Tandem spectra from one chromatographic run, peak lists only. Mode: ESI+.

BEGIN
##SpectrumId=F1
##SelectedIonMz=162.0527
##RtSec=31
mz;Relative intensity
86.056;6
100.071;14
112.984;4
114.943;7
116.047;5
117.050;7
127.975;6
138.073;5
144.041;6
145.043;5
153.039;6
162.054;100
END

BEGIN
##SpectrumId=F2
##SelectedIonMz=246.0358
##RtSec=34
mz;Relative intensity
87.042;7
101.107;8
118.084;18
132.032;14
133.064;8
139.036;9
142.085;9
144.100;6
147.047;9
147.106;10
165.048;9
182.097;8
184.044;9
194.952;7
208.027;7
209.048;18
211.088;11
246.035;100
END

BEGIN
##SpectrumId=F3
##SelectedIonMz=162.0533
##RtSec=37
mz;Relative intensity
83.085;6
102.058;6
106.065;8
116.046;5
120.008;6
121.017;7
134.062;3
136.995;4
138.061;7
139.054;6
139.083;5
140.004;4
144.045;12
148.032;4
149.074;4
162.054;100
END

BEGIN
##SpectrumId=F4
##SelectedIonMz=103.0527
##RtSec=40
mz;Relative intensity
77.036;11
103.053;100
END

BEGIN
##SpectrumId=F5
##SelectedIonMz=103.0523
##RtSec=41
mz;Relative intensity
84.958;4
103.053;100
END

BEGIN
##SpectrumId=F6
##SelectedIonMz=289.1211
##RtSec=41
mz;Relative intensity
100.075;8
146.089;12
171.060;11
171.988;8
173.062;10
173.089;7
202.090;7
245.147;8
246.120;8
257.099;8
260.040;12
266.965;10
270.077;9
272.099;11
273.074;13
280.927;10
287.159;10
289.125;100
END

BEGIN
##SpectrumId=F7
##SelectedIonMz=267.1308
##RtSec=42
mz;Relative intensity
105.068;8
120.079;100
121.099;8
124.999;11
141.090;7
147.112;8
157.027;9
169.084;8
180.018;11
205.031;7
206.099;8
208.063;9
222.013;8
222.118;9
232.981;11
248.072;8
256.943;8
267.134;30
END

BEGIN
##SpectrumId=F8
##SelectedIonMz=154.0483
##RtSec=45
mz;Relative intensity
83.930;6
113.959;7
130.023;6
154.049;100
END

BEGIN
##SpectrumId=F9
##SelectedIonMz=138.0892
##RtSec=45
mz;Relative intensity
103.946;6
121.074;10
126.044;24
128.949;5
138.091;100
END

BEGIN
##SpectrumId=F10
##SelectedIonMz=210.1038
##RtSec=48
mz;Relative intensity
75.042;12
77.057;16
87.042;31
88.872;8
89.058;52
90.061;7
94.067;8
103.038;100
103.074;12
119.066;11
121.049;13
135.099;8
137.069;9
163.094;96
165.058;14
178.105;9
191.087;19
192.091;11
END

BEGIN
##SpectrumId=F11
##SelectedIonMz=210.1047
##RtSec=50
mz;Relative intensity
77.058;17
87.042;25
88.046;5
89.058;30
90.061;10
97.986;4
103.037;43
103.076;10
107.068;5
119.068;5
126.057;8
140.950;5
163.095;100
164.093;4
169.097;4
177.096;7
191.090;17
195.115;5
END

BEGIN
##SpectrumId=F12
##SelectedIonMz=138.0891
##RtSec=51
mz;Relative intensity
99.950;7
102.947;6
105.042;6
109.049;11
117.024;8
117.040;11
118.921;12
118.965;5
120.044;10
120.836;5
126.041;34
132.961;7
138.089;100
END

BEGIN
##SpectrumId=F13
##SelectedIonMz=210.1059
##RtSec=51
mz;Relative intensity
75.039;6
77.057;15
87.042;66
89.059;35
103.037;79
103.079;10
119.066;8
131.072;6
133.081;12
151.094;19
163.093;100
165.065;7
166.970;9
186.929;8
191.092;29
192.102;18
195.115;8
210.109;15
END

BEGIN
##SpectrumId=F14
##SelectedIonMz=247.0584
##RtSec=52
mz;Relative intensity
86.094;15
104.050;16
109.027;14
110.068;14
133.020;15
141.103;17
160.044;16
181.024;12
187.096;12
188.063;11
195.053;14
208.046;11
227.080;11
228.121;16
230.047;15
230.148;16
242.073;11
245.061;100
END

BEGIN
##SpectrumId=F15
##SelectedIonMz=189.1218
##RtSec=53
mz;Relative intensity
84.083;7
85.062;7
86.094;35
97.971;7
98.994;8
129.058;7
131.961;7
132.099;35
142.082;7
143.117;100
146.059;10
148.977;10
164.981;6
171.109;8
172.100;9
175.090;9
184.129;9
189.121;54
END

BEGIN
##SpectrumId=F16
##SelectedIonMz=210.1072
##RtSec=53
mz;Relative intensity
77.058;24
85.063;6
87.042;60
88.045;9
89.058;23
103.038;78
103.073;21
107.069;14
110.057;11
124.037;7
133.074;6
150.057;7
154.954;6
158.103;7
163.094;100
164.097;17
191.088;25
195.115;6
END

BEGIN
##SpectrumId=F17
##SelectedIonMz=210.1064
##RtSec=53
mz;Relative intensity
77.058;15
87.043;39
89.058;23
103.037;48
103.073;10
107.069;11
121.050;9
163.095;100
164.098;8
191.090;17
210.108;14
END

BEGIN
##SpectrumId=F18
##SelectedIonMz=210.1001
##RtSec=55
mz;Relative intensity
77.058;15
84.048;5
87.042;54
88.048;10
89.059;20
103.037;100
104.042;6
107.048;4
107.069;14
119.069;8
120.072;4
133.089;5
137.063;5
151.098;4
163.094;85
164.099;5
191.090;8
210.104;13
END

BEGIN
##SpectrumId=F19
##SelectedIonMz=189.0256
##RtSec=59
mz;Relative intensity
75.050;10
86.094;8
118.081;8
132.099;22
139.040;12
143.117;38
163.938;8
164.935;5
167.039;7
189.026;100
END

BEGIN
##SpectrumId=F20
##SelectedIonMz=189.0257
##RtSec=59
mz;Relative intensity
86.095;4
107.045;3
121.964;11
132.101;20
135.050;5
143.109;4
144.980;3
166.109;5
171.066;4
178.035;4
184.123;6
189.026;100
END

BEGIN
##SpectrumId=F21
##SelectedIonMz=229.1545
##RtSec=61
mz;Relative intensity
110.076;26
123.055;49
128.948;22
138.088;30
144.947;25
159.968;35
173.104;30
181.949;21
182.113;47
183.147;26
184.044;47
186.048;20
186.957;80
193.066;31
209.055;38
215.067;39
229.152;100
END

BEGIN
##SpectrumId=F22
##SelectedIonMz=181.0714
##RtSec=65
mz;Relative intensity
83.059;5
113.962;6
120.079;5
136.075;7
138.067;13
138.088;12
139.962;22
159.953;7
159.973;11
178.110;7
181.068;100
END

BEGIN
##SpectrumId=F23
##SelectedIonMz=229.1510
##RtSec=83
mz;Relative intensity
86.094;6
112.033;6
116.068;26
118.083;6
137.093;8
159.958;6
163.937;20
166.122;20
181.947;13
183.066;8
184.096;6
184.133;46
186.952;10
201.046;5
209.912;6
210.950;6
212.085;7
229.151;100
END

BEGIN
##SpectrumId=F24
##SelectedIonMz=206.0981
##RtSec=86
mz;Relative intensity
118.064;13
132.081;7
142.065;4
144.078;5
146.059;38
147.062;4
159.090;10
170.060;9
188.069;100
189.074;13
END

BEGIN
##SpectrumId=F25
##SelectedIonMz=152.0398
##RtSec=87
mz;Relative intensity
89.050;9
105.035;21
107.958;5
110.994;6
128.011;10
131.000;8
131.034;9
133.027;100
133.085;7
133.927;5
134.021;7
134.038;12
143.130;12
152.044;35
END

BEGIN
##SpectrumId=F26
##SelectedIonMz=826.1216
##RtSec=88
mz;Relative intensity
116.907;13
125.990;8
144.079;7
188.068;21
189.072;9
205.088;11
285.967;9
391.172;7
456.666;10
476.002;7
487.065;10
540.017;16
596.546;7
614.447;8
622.029;100
623.022;18
627.525;13
644.005;10
END

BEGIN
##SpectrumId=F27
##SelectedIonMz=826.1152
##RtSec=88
mz;Relative intensity
188.067;20
205.096;34
206.099;7
361.980;7
386.904;11
427.158;8
430.998;8
449.165;7
540.996;7
561.693;9
621.944;7
622.024;100
623.032;20
634.920;9
671.556;8
747.039;8
776.203;7
790.930;9
END

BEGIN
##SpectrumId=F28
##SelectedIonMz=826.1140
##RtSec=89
mz;Relative intensity
186.962;13
190.074;9
198.980;9
205.098;26
270.979;9
292.945;8
376.170;9
448.494;10
455.988;10
475.995;16
478.375;8
500.038;9
509.114;15
540.009;14
544.014;11
610.312;11
622.023;100
637.988;11
END

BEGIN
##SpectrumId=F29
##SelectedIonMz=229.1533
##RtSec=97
mz;Relative intensity
86.096;6
89.939;5
114.968;14
116.068;100
124.955;8
138.082;8
138.125;8
141.955;6
154.958;6
163.938;9
174.021;6
182.134;6
184.134;16
186.886;6
186.939;6
192.962;5
203.877;6
210.107;7
END

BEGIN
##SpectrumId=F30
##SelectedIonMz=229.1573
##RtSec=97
mz;Relative intensity
86.095;26
114.968;7
115.963;6
116.068;66
117.069;13
132.106;6
146.970;7
149.102;10
157.076;7
163.938;6
168.929;7
169.075;6
184.131;25
186.956;14
204.960;12
205.002;6
226.821;6
229.155;100
END

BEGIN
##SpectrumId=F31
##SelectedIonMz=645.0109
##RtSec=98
mz;Relative intensity
104.112;54
168.074;56
272.932;46
276.934;44
281.029;76
293.008;74
476.845;54
482.193;66
500.493;58
519.189;48
524.569;48
554.565;56
584.929;50
596.174;48
612.496;54
626.149;54
635.174;74
645.005;100
END

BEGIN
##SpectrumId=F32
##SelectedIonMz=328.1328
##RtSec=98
mz;Relative intensity
121.100;4
133.070;4
153.962;4
156.888;4
170.027;5
184.100;4
192.111;5
195.059;6
196.009;5
224.872;4
226.933;7
227.886;5
228.079;12
234.040;4
255.906;5
264.932;4
283.120;5
328.131;100
END

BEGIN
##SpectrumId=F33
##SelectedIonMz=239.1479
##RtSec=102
mz;Relative intensity
84.078;8
86.096;8
88.047;6
89.058;33
93.068;6
107.062;6
123.054;9
133.084;49
177.113;27
182.928;4
193.929;6
203.867;6
206.916;6
214.920;6
215.913;4
221.045;8
221.121;9
239.148;100
END

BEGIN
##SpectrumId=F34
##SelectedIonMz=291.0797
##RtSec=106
mz;Relative intensity
231.080;7
289.089;100
END

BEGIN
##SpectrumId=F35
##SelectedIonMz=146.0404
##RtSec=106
mz;Relative intensity
82.013;7
84.079;7
89.061;11
100.993;7
104.030;8
114.966;7
117.036;28
119.035;9
120.025;12
123.962;7
124.006;8
125.046;9
126.043;49
128.104;10
132.977;7
133.029;11
142.043;8
146.040;100
END

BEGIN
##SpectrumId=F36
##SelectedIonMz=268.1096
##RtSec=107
mz;Relative intensity
87.042;17
89.057;19
103.037;95
103.075;29
119.070;22
121.084;8
133.086;27
147.064;28
163.094;13
191.090;9
204.129;4
207.121;30
221.100;41
222.106;10
223.111;4
235.118;22
253.127;100
END

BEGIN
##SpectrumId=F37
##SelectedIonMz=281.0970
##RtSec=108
mz;Relative intensity
103.036;31
119.034;9
119.069;8
120.082;10
127.035;11
134.070;8
136.060;100
146.071;9
162.038;35
163.048;11
167.088;8
177.045;8
177.108;8
183.115;11
197.873;10
199.000;8
221.109;8
281.098;63
END

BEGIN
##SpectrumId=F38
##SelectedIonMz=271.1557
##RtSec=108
mz;Relative intensity
87.043;6
89.058;33
103.037;31
103.075;4
109.100;5
121.083;16
131.070;19
133.085;38
147.065;19
163.097;5
177.110;6
207.122;40
235.116;23
253.127;100
254.134;11
255.129;4
END

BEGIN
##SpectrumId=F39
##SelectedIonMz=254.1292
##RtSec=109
mz;Relative intensity
87.043;13
89.058;90
90.061;5
103.037;84
103.074;10
119.068;13
121.084;50
131.068;33
133.085;100
134.086;11
147.066;16
151.095;8
163.097;6
177.113;12
207.121;53
208.125;14
235.114;30
239.147;43
END

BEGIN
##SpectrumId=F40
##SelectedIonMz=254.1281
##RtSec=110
mz;Relative intensity
87.043;26
89.058;66
103.037;100
103.072;7
119.067;8
121.084;43
131.069;37
133.083;68
134.086;7
147.065;14
151.097;8
177.112;7
191.090;8
207.122;55
208.125;7
235.117;21
239.148;25
254.132;9
END

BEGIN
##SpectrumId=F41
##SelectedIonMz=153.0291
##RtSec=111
mz;Relative intensity
79.012;15
88.991;14
102.016;36
103.055;18
107.957;33
110.975;11
112.008;22
113.035;18
114.968;21
116.955;12
120.028;17
124.026;28
127.018;25
133.031;57
139.028;16
140.986;17
150.028;16
153.030;100
END

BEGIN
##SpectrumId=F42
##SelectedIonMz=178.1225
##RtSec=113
mz;Relative intensity
112.985;11
119.051;14
126.033;9
136.076;5
137.060;7
137.919;7
178.120;100
END

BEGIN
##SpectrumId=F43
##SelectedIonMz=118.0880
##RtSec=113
mz;Relative intensity
76.931;14
114.024;10
118.085;100
END

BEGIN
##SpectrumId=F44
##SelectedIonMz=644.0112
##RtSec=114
mz;Relative intensity
182.097;10
199.060;10
229.149;11
264.051;9
287.993;13
303.099;10
332.887;13
389.370;10
390.008;10
512.025;9
518.981;10
542.937;10
568.160;11
600.715;13
628.080;9
642.159;9
642.317;9
644.007;100
END

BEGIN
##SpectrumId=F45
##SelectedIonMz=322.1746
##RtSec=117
mz;Relative intensity
105.039;4
124.076;16
125.078;5
136.075;35
159.026;4
164.069;70
165.071;4
166.086;4
181.092;4
182.080;100
183.085;5
277.869;4
286.070;5
286.136;4
303.168;5
END

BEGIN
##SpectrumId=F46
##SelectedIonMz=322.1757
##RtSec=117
mz;Relative intensity
115.040;4
124.073;21
136.074;26
164.068;72
165.070;4
181.101;9
182.080;100
183.080;7
183.105;7
235.108;4
262.040;4
279.121;4
303.127;9
304.152;7
END

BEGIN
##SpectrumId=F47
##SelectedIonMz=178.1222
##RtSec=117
mz;Relative intensity
84.936;7
84.957;4
91.052;15
92.053;8
119.046;26
159.963;7
172.955;11
178.124;100
END

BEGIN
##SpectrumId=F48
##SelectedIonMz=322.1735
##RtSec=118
mz;Relative intensity
124.072;9
136.075;31
164.069;75
165.071;8
172.104;6
182.079;100
183.085;15
196.992;4
303.138;8
320.141;6
END

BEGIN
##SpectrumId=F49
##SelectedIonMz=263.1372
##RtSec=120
mz;Relative intensity
82.029;10
86.063;12
130.047;7
142.058;8
146.003;12
151.118;7
157.106;11
198.086;8
202.107;9
203.993;7
204.851;9
220.117;14
225.024;8
231.081;15
244.054;12
244.088;7
259.113;10
263.138;100
END

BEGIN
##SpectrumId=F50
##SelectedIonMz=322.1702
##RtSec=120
mz;Relative intensity
100.990;4
124.074;5
136.074;22
164.069;61
182.080;100
183.080;5
322.166;4
END

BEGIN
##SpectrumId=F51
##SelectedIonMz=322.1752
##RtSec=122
mz;Relative intensity
101.062;4
124.074;19
136.075;26
164.069;100
165.078;7
182.080;95
183.082;12
217.110;4
303.144;5
305.143;6
END

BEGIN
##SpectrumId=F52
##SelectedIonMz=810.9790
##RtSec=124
mz;Relative intensity
128.065;18
138.051;30
146.079;15
168.064;13
170.081;79
171.085;19
186.075;12
188.091;100
204.087;15
218.067;25
236.078;12
421.147;29
423.158;15
428.882;12
608.237;32
609.239;14
673.369;12
676.243;13
END

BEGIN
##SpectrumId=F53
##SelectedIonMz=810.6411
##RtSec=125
mz;Relative intensity
126.052;11
128.070;9
138.052;32
146.080;5
168.064;30
170.080;62
186.073;8
188.091;100
200.055;7
204.084;11
205.090;4
218.062;8
405.150;8
421.143;16
422.158;5
423.157;11
608.228;31
609.227;7
END

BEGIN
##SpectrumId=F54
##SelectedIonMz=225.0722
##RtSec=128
mz;Relative intensity
79.052;5
97.970;6
113.964;7
119.070;8
121.071;7
144.954;5
147.108;6
154.943;7
159.999;7
179.083;5
184.990;5
189.138;8
194.112;7
194.999;13
207.070;5
208.001;5
214.872;8
225.072;100
END

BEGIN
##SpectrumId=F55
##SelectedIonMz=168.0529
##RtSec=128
mz;Relative intensity
84.959;5
111.031;3
114.970;5
117.038;10
124.102;4
125.023;4
125.057;6
126.044;8
133.012;2
139.051;10
143.994;3
144.042;3
144.965;2
148.057;5
156.025;2
160.039;2
163.026;6
168.054;100
END

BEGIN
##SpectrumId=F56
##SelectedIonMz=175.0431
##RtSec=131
mz;Relative intensity
82.016;1
86.974;1
98.011;1
113.033;1
115.003;3
117.036;3
122.042;1
126.042;5
133.028;4
142.034;2
146.040;28
155.045;13
159.032;2
163.027;2
175.043;100
END

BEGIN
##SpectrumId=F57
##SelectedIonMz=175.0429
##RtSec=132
mz;Relative intensity
82.016;1
87.043;3
88.016;1
113.035;2
114.967;2
115.008;2
117.038;2
120.026;1
124.026;3
126.043;3
133.031;11
137.032;1
143.072;1
145.016;3
146.041;26
155.046;17
163.025;1
175.043;100
END

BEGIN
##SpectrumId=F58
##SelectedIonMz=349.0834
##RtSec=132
mz;Relative intensity
115.005;6
133.018;2
145.019;3
148.081;2
159.035;4
177.044;8
189.040;4
198.045;2
203.059;9
219.029;4
220.984;2
221.070;12
249.040;3
251.080;2
265.092;2
291.074;15
293.068;5
349.084;100
END

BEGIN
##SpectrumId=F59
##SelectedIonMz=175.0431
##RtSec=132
mz;Relative intensity
87.041;1
104.894;1
115.004;1
117.041;2
120.021;1
124.026;1
126.042;6
132.982;1
133.032;4
133.923;1
135.048;1
137.035;1
142.037;2
146.041;16
151.025;1
152.011;1
155.046;11
175.043;100
END

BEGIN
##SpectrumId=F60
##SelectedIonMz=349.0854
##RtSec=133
mz;Relative intensity
145.014;3
159.033;10
163.031;2
177.046;5
184.013;2
195.053;4
203.059;4
204.064;2
207.053;3
219.051;2
221.028;2
221.066;2
233.064;6
251.083;3
265.096;3
291.075;6
293.068;2
349.086;100
END

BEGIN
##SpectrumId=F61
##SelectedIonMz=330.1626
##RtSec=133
mz;Relative intensity
87.042;7
103.038;100
103.074;11
104.041;6
131.069;4
133.084;5
147.064;13
163.094;13
191.089;24
207.121;7
209.101;6
235.115;8
265.126;97
266.130;16
275.109;77
311.133;50
312.137;18
328.162;14
END

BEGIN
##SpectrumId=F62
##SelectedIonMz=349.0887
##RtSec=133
mz;Relative intensity
133.017;2
159.027;5
177.050;4
187.030;2
196.034;1
203.062;3
216.104;1
221.067;7
229.129;2
247.084;2
266.086;1
271.088;1
291.074;10
305.093;2
307.088;1
321.081;1
334.153;2
349.085;100
END

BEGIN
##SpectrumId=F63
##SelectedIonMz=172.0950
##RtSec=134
mz;Relative intensity
83.087;6
89.005;7
112.952;6
125.984;6
126.088;68
130.006;13
130.965;5
131.973;6
132.902;8
146.041;8
150.011;8
158.041;5
172.095;100
END

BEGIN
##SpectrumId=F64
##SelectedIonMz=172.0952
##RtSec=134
mz;Relative intensity
83.082;5
84.968;5
86.095;6
125.062;4
125.093;3
126.089;67
127.066;5
127.094;6
129.931;3
130.005;4
150.008;5
172.094;100
END

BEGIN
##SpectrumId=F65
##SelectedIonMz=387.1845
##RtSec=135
mz;Relative intensity
79.023;4
140.156;4
142.082;5
211.119;4
223.064;11
227.054;7
233.069;5
238.127;4
254.067;5
259.129;6
265.074;11
283.085;8
297.158;16
319.326;5
363.042;21
364.047;5
381.058;5
387.186;100
END

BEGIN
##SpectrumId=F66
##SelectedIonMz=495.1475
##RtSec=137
mz;Relative intensity
113.060;5
175.139;5
186.083;4
201.096;5
233.111;5
241.962;5
285.060;5
302.134;5
319.102;6
337.114;4
375.198;21
394.150;5
404.998;4
415.194;7
475.128;7
493.161;4
493.248;9
495.146;100
END

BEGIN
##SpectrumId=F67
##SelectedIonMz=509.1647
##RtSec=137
mz;Relative intensity
122.070;11
123.085;11
148.061;10
171.097;8
174.063;7
207.058;7
208.122;8
251.048;8
274.133;9
280.141;8
353.159;9
405.887;10
409.267;8
413.196;8
435.094;7
449.097;7
466.147;8
509.163;100
END

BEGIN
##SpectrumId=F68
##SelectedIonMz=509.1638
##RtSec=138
mz;Relative intensity
169.099;8
177.106;6
187.154;5
189.070;5
191.024;6
205.086;6
210.104;5
210.986;5
215.098;5
221.079;11
243.069;5
279.142;6
325.131;7
355.062;5
381.101;5
429.171;10
448.079;5
509.158;100
END

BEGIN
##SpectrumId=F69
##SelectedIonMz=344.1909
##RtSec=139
mz;Relative intensity
89.058;43
133.085;39
177.112;11
186.124;8
221.139;6
240.790;4
256.078;4
283.164;6
309.191;5
327.202;100
328.205;14
END

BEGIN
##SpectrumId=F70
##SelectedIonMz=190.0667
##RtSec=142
mz;Relative intensity
100.991;2
108.031;2
117.036;3
117.896;2
126.042;6
138.031;2
139.051;15
144.043;3
145.016;3
146.038;3
148.054;3
152.058;4
155.050;3
161.064;37
168.055;9
177.043;2
190.066;100
END

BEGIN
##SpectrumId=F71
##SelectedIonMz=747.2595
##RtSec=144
mz;Relative intensity
247.084;8
335.101;11
393.105;100
394.105;18
395.108;6
END

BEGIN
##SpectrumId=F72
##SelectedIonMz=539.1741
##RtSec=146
mz;Relative intensity
116.067;4
137.086;3
200.153;3
201.082;3
211.137;3
218.044;3
275.141;3
276.147;3
328.104;3
350.076;3
358.424;3
375.198;3
419.231;8
429.105;3
436.765;3
463.066;3
537.201;11
539.177;100
END

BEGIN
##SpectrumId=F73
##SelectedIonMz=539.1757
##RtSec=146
mz;Relative intensity
154.944;3
217.197;3
299.101;3
359.024;3
364.668;3
375.194;4
392.122;3
419.222;10
420.238;5
433.241;3
437.205;3
437.233;4
439.233;3
465.789;3
481.234;3
536.167;3
537.189;5
539.176;100
END

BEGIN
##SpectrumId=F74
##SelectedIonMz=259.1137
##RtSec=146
mz;Relative intensity
114.091;6
126.971;6
132.005;7
145.006;7
145.048;8
159.078;8
163.009;8
173.031;7
194.902;8
201.107;7
218.988;7
223.120;8
236.959;7
236.996;23
238.000;7
240.126;7
242.135;8
259.117;100
END

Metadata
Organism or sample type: Homo sapiens
Instrument: maXis impact HD
Run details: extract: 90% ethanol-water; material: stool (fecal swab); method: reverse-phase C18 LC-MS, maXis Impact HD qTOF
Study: American Gut Phase 1 - Metabolomics
